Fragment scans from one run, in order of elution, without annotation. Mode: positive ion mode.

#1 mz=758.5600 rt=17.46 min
(184.059,100);(185.045,23);(186.101,7)

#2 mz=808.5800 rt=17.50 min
(184.006,100);(185.041,17);(186.049,3)

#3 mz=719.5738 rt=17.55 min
(184.057,100);(701.669,16);(595.542,16)

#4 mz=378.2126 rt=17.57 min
(360.271,100);(361.232,66);(99.056,43);(157.009,36);(113.130,30);(248.216,29);(101.084,26);(141.090,24);(111.114,23);(97.084,23);(123.098,21);(343.269,19);(368.660,19);(155.128,16)

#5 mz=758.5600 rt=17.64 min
(184.029,100);(185.025,25);(186.051,8)

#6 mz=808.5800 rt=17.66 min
(184.002,100);(748.588,35);(185.025,17);(749.555,6);(747.596,6);(624.587,4);(186.022,2)

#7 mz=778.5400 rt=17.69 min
(595.471,100);(719.463,58);(146.982,50);(778.536,34);(573.488,29);(184.074,4);(463.222,3)

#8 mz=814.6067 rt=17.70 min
(184.074,100);(502.329,63);(503.331,20);(504.347,12);(526.322,9);(524.310,8);(125.001,8);(261.844,7);(282.874,6);(187.978,6);(419.229,6);(172.161,6);(478.948,5);(301.930,5)

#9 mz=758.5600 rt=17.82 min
(184.077,100);(185.068,24);(186.076,8)

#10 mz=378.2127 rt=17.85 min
(361.253,100);(360.249,93);(115.127,65);(248.131,61);(113.132,49);(343.227,44);(141.118,39);(97.134,37);(157.150,29);(318.309,27);(123.057,23);(101.141,20);(369.438,19);(111.135,18)

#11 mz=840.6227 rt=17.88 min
(781.505,100);(822.596,33);(782.664,32);(780.590,24);(657.547,18);(805.670,15);(823.570,14);(502.338,12);(560.392,9);(184.046,9);(655.741,7);(556.276,7);(500.320,7);(710.423,7)

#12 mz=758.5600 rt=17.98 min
(184.031,100);(185.049,22);(186.029,6)

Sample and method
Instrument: LTQ Velos ETD
Study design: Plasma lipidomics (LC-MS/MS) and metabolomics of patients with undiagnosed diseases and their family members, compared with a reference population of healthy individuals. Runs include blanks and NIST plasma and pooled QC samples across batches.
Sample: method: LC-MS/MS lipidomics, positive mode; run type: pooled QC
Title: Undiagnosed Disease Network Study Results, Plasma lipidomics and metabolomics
